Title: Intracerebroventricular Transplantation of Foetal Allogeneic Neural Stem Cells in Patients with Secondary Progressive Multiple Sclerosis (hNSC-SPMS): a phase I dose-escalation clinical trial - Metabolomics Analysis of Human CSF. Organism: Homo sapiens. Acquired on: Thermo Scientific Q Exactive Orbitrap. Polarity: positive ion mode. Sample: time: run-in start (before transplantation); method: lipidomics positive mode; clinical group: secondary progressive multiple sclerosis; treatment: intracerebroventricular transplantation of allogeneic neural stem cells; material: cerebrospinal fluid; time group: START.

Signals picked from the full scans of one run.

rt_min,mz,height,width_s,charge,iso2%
1.61,329.0352,5.8e4,8,-,-
1.61,303.0771,5.7e4,58,-,-
1.61,383.0465,5.3e4,54,-,-
1.63,473.0817,2.0e5,6,1,-
1.63,238.0779,1.8e5,5,-,-
1.63,361.0068,1.6e5,6,-,-
1.63,239.0757,1.3e5,5,-,-
1.63,339.2888,1.2e5,15,-,-
1.63,471.0599,1.2e5,7,-,-
1.63,411.2503,1.0e5,13,-,-
1.63,448.1844,1.0e5,5,-,-
1.63,489.0581,9.8e4,5,-,-
1.63,441.0833,9.5e4,6,-,-
1.63,384.0229,7.3e4,6,-,-
1.63,413.2657,5.5e4,9,-,-
1.63,399.1774,5.4e4,6,-,-
1.63,333.0849,5.3e4,13,-,-
1.65,449.0787,2.9e5,7,1,-
1.65,373.2941,2.5e5,13,1,-
1.65,390.3206,1.9e5,9,-,-
1.65,466.1041,1.1e5,5,-,-
1.65,431.3476,9.9e4,6,-,-
1.65,326.9648,7.2e4,6,-,-
1.65,203.0763,5.9e4,42,-,-
1.67,185.0856,8.2e4,93,-,-
1.67,206.0273,5.0e4,15,-,-
1.67,204.1166,4.1e4,9,-,-
1.67,180.9782,4.0e4,7,-,-
1.69,367.0701,6.1e4,10,-,-
1.69,186.9951,5.6e4,7,-,-
1.69,264.1717,5.4e4,16,-,-
1.71,387.3098,1.7e5,5,-,-
1.71,613.1456,6.8e4,6,-,-
1.73,635.1282,2.3e5,6,1,36
1.73,447.0996,1.6e5,10,-,-
1.73,595.1362,1.5e5,6,-,-
1.73,651.1016,1.3e5,5,1,49
1.73,337.0747,9.9e4,11,-,-
1.73,299.2575,5.7e4,11,-,-
1.73,389.0146,4.9e4,6,-,-
1.75,262.9813,1.1e5,14,-,-
1.75,341.3050,7.3e4,10,-,-
1.75,297.2782,5.7e4,6,-,-
1.75,441.2244,5.2e4,7,-,-
1.75,342.0711,4.8e4,7,-,-
1.75,491.1430,4.3e4,6,-,-
1.75,512.4149,4.0e4,10,-,-
1.77,539.1283,1.6e5,4,-,-
1.77,496.3392,1.5e5,7,-,-
1.77,561.1097,1.2e5,9,-,-
1.77,597.1801,1.0e5,10,-,-
1.77,468.3892,5.0e4,10,-,-
1.77,361.1023,4.2e4,7,-,-
1.77,424.3628,3.9e4,6,-,-
1.79,521.1175,2.2e5,12,-,-
1.79,522.1174,1.5e5,6,-,-
1.81,370.8962,1.3e5,7,-,-
1.81,377.0911,1.3e5,9,-,-
1.81,339.0384,1.2e5,11,-,-
1.81,423.2137,7.0e4,15,-,-
1.81,228.1592,6.9e4,72,-,-
1.81,158.9723,5.6e4,48,-,-
1.81,146.1538,3.8e4,12,-,-
1.83,536.1654,2.7e5,5,-,-
1.83,522.3553,1.2e5,6,-,-
1.83,553.8189,1.1e5,5,-,-
1.83,704.2111,1.0e5,46,-,-
1.83,290.0579,7.8e4,12,-,-
1.83,377.1956,7.2e4,11,-,-
1.83,283.2628,6.4e4,7,-,-
1.83,336.3257,6.4e4,12,-,-
1.83,221.0849,6.3e4,14,-,-
1.83,269.2110,5.5e4,15,-,-
1.83,139.9877,4.7e4,14,-,-
1.85,371.9040,7.9e4,7,-,-
1.85,250.9661,7.5e4,7,-,-
1.85,198.2043,7.4e4,7,-,-
1.87,422.1330,2.1e5,9,-,-
1.87,385.2429,1.7e5,9,-,-
1.87,632.1525,1.3e5,9,-,-
1.87,572.1483,1.1e5,6,-,-
1.87,195.1225,7.3e4,76,-,-
1.87,173.1282,6.2e4,12,-,-
1.87,204.0899,5.7e4,75,-,-
1.87,570.4577,5.1e4,12,-,-
1.89,303.0548,2.9e5,6,-,-
1.89,152.0235,2.2e5,7,-,-
1.89,235.1175,1.9e5,7,-,-
1.89,371.3037,1.7e5,13,-,-
1.89,289.0760,1.6e5,12,-,-
1.89,265.0183,1.6e5,10,-,-
1.89,254.0139,1.6e5,7,-,-
1.89,248.9877,1.5e5,10,-,-
1.89,303.2527,1.5e5,7,-,-
1.89,194.0298,1.4e5,7,-,-
1.89,171.0313,1.4e5,7,-,-
1.89,463.4123,1.2e5,11,-,-
1.89,536.2200,1.2e5,7,-,-
1.89,269.9772,1.1e5,10,-,-
1.89,285.0444,9.6e4,17,-,-
1.89,248.9817,7.9e4,9,-,-
1.91,265.0886,2.9e5,11,-,-
1.91,171.0137,2.8e5,7,-,-
1.91,230.0005,2.7e5,12,-,-
1.91,286.0994,2.7e5,12,-,-
1.91,252.0346,2.6e5,7,-,-
1.91,285.0266,2.3e5,7,-,-
1.91,370.9038,2.3e5,16,-,-
1.91,288.0789,2.3e5,9,-,-
1.91,266.0866,2.2e5,15,-,-
1.91,252.1482,2.1e5,10,-,-
1.91,133.0133,2.1e5,5,-,-
1.91,230.9980,2.0e5,6,-,-
1.91,267.9979,1.9e5,12,-,-
1.91,177.1253,1.8e5,7,-,-
1.91,270.0684,1.7e5,9,-,-
1.91,230.9804,1.7e5,12,-,-
1.91,192.9798,1.6e5,11,-,-
1.91,134.6394,1.5e5,7,-,-
1.91,308.0254,1.5e5,13,-,-
1.91,147.0624,1.5e5,17,-,-
1.91,295.1750,1.4e5,9,-,-
1.91,153.0032,1.4e5,7,-,-
1.91,253.0164,1.2e5,11,-,-
1.91,170.0340,1.2e5,9,-,-
1.91,462.8575,1.2e5,6,-,-
1.91,153.0207,1.2e5,7,-,-
1.91,329.0353,1.1e5,18,-,-
1.91,178.4756,1.1e5,7,-,-
1.91,375.0769,1.0e5,37,-,-
1.91,444.8621,9.8e4,6,-,-
1.91,438.6149,9.8e4,6,-,-
1.91,545.0793,8.9e4,10,-,-
1.91,482.4042,8.5e4,9,-,-
1.91,344.0870,7.8e4,7,-,-
1.91,247.0115,7.1e4,10,-,-
1.91,140.9854,6.2e4,13,-,-
1.91,401.1667,6.1e4,7,-,-
1.93,238.0778,2.5e5,9,-,-
1.93,522.2041,2.1e5,10,-,-
1.93,239.0759,1.8e5,10,-,-
1.93,526.0953,9.5e4,6,3,-
1.93,438.3790,8.5e4,13,-,-
1.93,291.0380,7.9e4,11,-,-
1.93,325.0227,6.6e4,75,-,-
1.96,705.1900,2.6e5,5,-,-
1.96,706.1900,2.6e5,5,-,-
1.96,709.1469,2.3e5,5,-,-
1.96,746.2198,1.8e5,5,1,-
1.96,725.1213,1.4e5,5,-,-
1.96,159.0326,1.2e5,42,-,-
1.98,523.0690,2.7e5,5,-,-
1.98,357.0492,2.6e5,15,-,-
1.98,326.9648,2.4e5,9,-,-
1.98,382.0435,1.8e5,10,-,-
1.98,344.9765,1.8e5,6,-,-
1.98,343.0132,1.1e5,16,-,-
1.98,415.3412,1.0e5,5,-,-
1.98,433.0466,9.4e4,7,-,-
1.98,419.0846,8.9e4,15,-,-
1.98,361.0068,7.7e4,13,-,-
2.00,605.1778,2.6e5,5,1,38
2.00,491.1251,1.9e5,6,1,-
2.00,471.0597,1.6e5,9,-,-
2.00,616.1203,1.0e5,9,-,-
2.00,627.1599,1.0e5,6,-,-
2.02,466.1044,1.6e5,5,-,-
2.02,595.1366,1.6e5,11,-,-
2.02,589.3275,1.3e5,10,-,-
2.04,419.2617,7.1e4,53,-,-
2.04,203.0762,6.6e4,12,-,-
2.06,656.1333,1.8e5,4,-,-
2.06,310.3102,8.4e4,6,-,-
2.06,262.9811,5.7e4,7,-,-
2.06,158.0122,4.9e4,6,-,-
2.08,563.0910,1.4e5,13,-,-
2.08,265.1674,6.6e4,31,-,-
2.08,332.1191,6.6e4,10,-,-
2.10,387.3097,2.2e5,6,-,-
2.10,542.1023,9.2e4,6,-,-
2.10,297.2783,8.7e4,6,-,-
2.12,341.3053,1.3e5,14,-,-
2.12,171.1488,5.6e4,7,-,-
2.12,452.3941,5.4e4,11,-,-
2.12,139.9876,5.2e4,12,-,-
2.14,724.4079,2.4e5,6,-,-
2.14,573.1466,2.2e5,7,-,-
2.14,778.2089,2.2e5,5,-,-
2.14,597.1145,1.0e5,26,-,-
2.14,336.3256,9.4e4,7,-,-
2.14,204.0898,5.1e4,14,-,-
2.16,281.0425,2.9e5,14,-,-
2.16,553.8079,2.8e5,10,-,-
2.16,449.3361,2.1e5,14,-,-
2.16,619.1404,2.1e5,6,-,-
2.16,563.1650,1.7e5,6,-,-
2.16,342.0538,1.6e5,7,-,-
2.16,555.5355,1.6e5,6,-,-
2.16,478.3881,1.5e5,10,-,-
2.16,612.2165,1.3e5,9,-,-
2.16,148.0649,1.1e5,7,-,-
2.16,354.3351,1.0e5,5,-,-
2.16,221.0842,8.7e4,23,-,-
2.16,283.0388,6.9e4,7,-,-
2.16,139.1227,5.6e4,15,-,-
2.16,244.1337,4.6e4,6,-,-
2.18,554.5321,2.0e5,10,-,-
2.18,429.2518,1.2e5,7,-,-
2.18,354.2844,1.1e5,76,-,-
2.18,372.2976,1.0e5,7,-,-
2.18,598.1146,7.2e4,22,-,-
2.18,250.9665,5.4e4,11,-,-
2.20,418.1243,2.7e5,12,-,-
2.20,584.1553,2.7e5,7,-,-
2.20,597.1353,2.6e5,5,-,-
2.20,613.1453,2.3e5,9,-,-
2.20,564.0741,1.5e5,4,-,-
2.20,507.0649,1.4e5,10,-,-
2.20,585.1510,1.3e5,6,-,-
2.20,610.2381,9.9e4,14,-,-
2.20,476.0036,8.8e4,6,-,-
2.20,339.0380,8.3e4,18,-,-
2.20,269.9773,6.5e4,12,-,-
2.22,572.1486,1.1e5,9,-,-
2.22,140.9854,5.4e4,6,-,-
2.22,175.0639,4.4e4,10,-,-
2.24,730.2447,2.5e5,4,1,-
2.24,725.1425,2.2e5,4,-,-
2.24,685.1859,2.1e5,5,-,-
2.24,686.1864,1.6e5,4,-,-
2.24,748.2385,1.5e5,4,-,-
2.24,694.1360,1.3e5,11,-,-
2.24,644.1880,1.0e5,6,-,-
2.24,269.2106,4.3e4,14,-,-
2.26,506.0874,1.6e5,17,-,-
2.26,311.0976,1.3e5,5,-,-
2.28,238.0778,2.5e5,6,-,-
2.28,522.2041,2.4e5,5,-,-
2.28,239.0758,2.3e5,6,-,-
2.28,181.0709,2.1e5,6,-,-
2.28,545.0797,1.9e5,6,1,-
2.28,515.1025,1.8e5,7,-,-
2.28,450.1139,1.6e5,6,-,-
2.28,526.0951,1.4e5,10,-,-
2.28,163.0603,1.2e5,7,-,-
2.28,167.0483,4.7e4,24,-,-
2.30,709.1454,1.1e5,5,-,-
2.30,521.1171,8.7e4,11,-,-
2.30,379.2815,6.4e4,5,-,-
2.30,341.0041,6.3e4,10,-,-
2.32,561.0977,2.5e5,6,1,-
2.32,491.1252,2.1e5,7,-,-
2.32,488.1437,1.4e5,9,-,-
2.32,324.9854,1.3e5,7,-,-
2.32,433.0466,1.2e5,10,-,-
2.32,450.1648,7.7e4,11,-,-
2.34,947.2346,2.9e5,6,1,-
2.34,326.9643,2.9e5,7,-,-
2.34,567.1171,2.4e5,6,-,-
2.34,382.0437,2.1e5,6,-,-
2.34,475.1851,2.0e5,6,-,-
2.34,695.0937,1.9e5,10,-,-
2.34,509.1712,1.9e5,9,-,-
2.34,344.9762,1.7e5,6,-,-
2.34,419.0848,1.7e5,7,-,-
2.34,507.1565,1.6e5,10,-,-
2.34,627.1613,1.6e5,7,-,-
2.34,696.0967,1.5e5,11,-,-
2.34,433.0649,1.3e5,7,-,-
2.34,589.0985,1.2e5,5,-,-
2.34,433.0834,1.0e5,12,-,-
2.34,655.1024,9.0e4,10,-,-
2.37,415.3408,1.1e5,7,-,-
2.37,586.1504,8.4e4,16,-,-
2.37,342.9972,6.7e4,6,-,-
2.37,436.2320,5.2e4,9,-,-
2.39,627.7580,1.8e5,7,-,-
2.39,698.2733,1.0e5,9,-,-
2.39,628.6443,1.0e5,7,-,-
2.39,228.1956,8.9e4,124,-,-
2.39,392.1081,8.2e4,14,-,-
2.39,610.1830,7.0e4,6,-,-
2.41,781.1865,1.8e5,6,-,-
2.41,420.3310,3.6e4,8,-,-
2.45,310.3102,1.9e5,9,-,-
2.45,381.2973,1.2e5,6,-,-
2.45,821.2336,7.0e4,5,-,-
2.47,619.0967,7.5e4,9,1,-
2.47,325.0232,3.4e4,56,-,-
2.49,596.2232,2.7e5,6,1,27
2.49,589.1211,1.6e5,5,1,-
2.49,655.1671,7.5e4,9,-,-
2.49,583.2059,7.0e4,10,1,-
2.49,262.9817,6.2e4,52,-,-
2.49,506.1056,5.8e4,5,-,-
2.49,562.1292,3.7e4,10,-,-
2.51,579.1955,1.4e5,6,1,-
2.51,653.1002,8.0e4,5,-,-
2.51,508.1574,6.1e4,17,-,-
2.51,336.3258,5.1e4,15,-,-
2.51,482.4052,3.5e4,140,-,-
2.51,399.3465,3.4e4,14,-,-
2.51,313.1434,2.9e4,137,-,-
2.53,475.0031,2.9e5,8,1,24
2.53,673.1961,2.6e5,5,-,-
2.53,429.2400,2.1e5,10,1,-
2.53,651.1015,1.8e5,5,-,-
2.53,851.2503,1.7e5,5,-,-
2.53,507.0662,1.6e5,5,1,-
2.53,436.3421,1.5e5,13,1,-
2.53,491.0346,1.5e5,6,-,-
2.53,447.3465,1.4e5,9,1,-
2.53,658.2040,1.2e5,5,-,-
2.53,891.2769,1.2e5,5,1,-
2.53,261.1483,9.7e4,10,-,-
2.53,700.2518,8.5e4,8,-,-
2.53,695.1375,8.3e4,9,-,-
2.53,492.4046,6.8e4,13,-,-
2.53,454.2925,6.6e4,10,-,-
2.53,639.1606,6.3e4,8,-,-
2.53,495.2695,5.5e4,10,-,-
2.53,840.1554,5.1e4,8,1,91
2.53,464.3729,4.8e4,10,-,-
2.53,190.0497,4.2e4,9,-,-
2.53,438.3790,3.9e4,100,-,-
2.55,686.1863,2.7e5,6,-,-
2.55,687.1849,2.2e5,6,1,-
2.55,651.1440,1.1e5,5,-,-
2.55,772.2906,1.1e5,5,1,-
2.55,251.1277,9.2e4,11,-,-
2.55,803.5415,5.3e4,6,-,-
2.55,912.1946,4.5e4,5,-,-
2.55,337.0749,3.6e4,28,-,-
2.57,259.1902,6.1e4,8,-,-
2.57,389.0154,3.1e4,45,-,-
2.60,521.1174,7.8e4,8,-,-
2.60,893.2551,4.2e4,9,-,-
2.62,508.1902,5.9e4,14,-,-
2.62,852.2262,5.5e4,9,-,-
2.64,729.1867,7.1e4,5,-,-
2.64,329.0068,5.5e4,37,-,-
2.64,312.3261,4.7e4,10,-,-
2.64,344.9850,2.8e4,22,-,-
2.66,360.3235,2.2e5,8,1,-
2.66,669.1539,1.1e5,5,1,32
2.66,647.1648,9.6e4,6,-,-
2.66,321.3152,8.5e4,9,-,-
2.66,396.3947,3.4e4,9,-,-
2.66,596.1571,3.3e4,6,-,-
2.66,250.1777,2.3e4,22,-,-
2.66,154.0975,2.3e4,52,-,-
2.66,671.2432,2.3e4,13,-,-
2.66,279.2320,2.1e4,30,-,-
2.66,206.1751,2.1e4,33,-,-
2.66,197.1286,2.0e4,40,-,-
2.68,780.1897,9.1e4,9,-,-
2.68,173.1285,5.9e4,102,-,-
2.68,204.9936,1.8e4,25,-,-
2.70,781.1884,1.8e5,8,1,50
2.70,419.3154,1.5e5,12,1,-
2.70,741.1948,5.1e4,6,-,-
2.70,441.2969,2.8e4,9,-,-
2.72,368.4249,4.1e4,14,-,-
2.72,477.3686,2.3e4,7,-,-
2.72,154.1200,2.2e4,16,-,-
2.72,404.9929,2.2e4,38,-,-
2.72,230.1750,1.9e4,17,-,-
2.75,614.1640,4.6e4,16,-,-
2.75,521.1836,4.4e4,34,-,-
2.75,459.2854,2.4e4,35,-,-
2.75,392.1088,2.4e4,18,-,-
2.77,366.3732,1.2e5,13,1,-
2.77,803.2063,6.4e4,7,1,60
2.77,760.5843,6.1e4,4,-,-
2.77,745.1535,5.6e4,13,-,-
2.77,746.1527,4.5e4,10,-,-
2.77,433.3313,4.2e4,10,-,-
2.77,747.1518,3.9e4,9,-,-
2.77,767.1350,3.7e4,10,-,-
2.77,598.2000,3.1e4,23,-,-
2.77,185.1286,2.6e4,76,-,-
2.77,156.1020,2.3e4,70,-,-
2.79,583.2073,3.8e4,9,-,-
2.79,273.1673,2.7e4,44,-,-
2.79,452.3947,1.8e4,14,-,-
2.81,850.2506,2.2e5,7,1,69
2.81,757.2553,1.9e5,7,1,49
2.81,247.1665,3.2e4,68,-,-
2.83,505.4001,6.4e4,9,-,-
2.83,912.1966,5.8e4,8,1,70
2.83,953.2228,5.4e4,9,-,-
2.83,954.2235,5.4e4,8,1,41
2.83,340.3575,3.1e4,7,-,-
2.83,570.4578,1.9e4,16,-,-
2.85,447.3469,2.1e5,8,1,-
2.85,473.2649,5.9e4,45,1,-
2.85,469.3289,3.7e4,7,-,-
2.90,685.1856,5.7e4,7,-,-
2.92,707.1690,5.2e4,8,-,-
2.92,655.1946,3.6e4,8,-,-
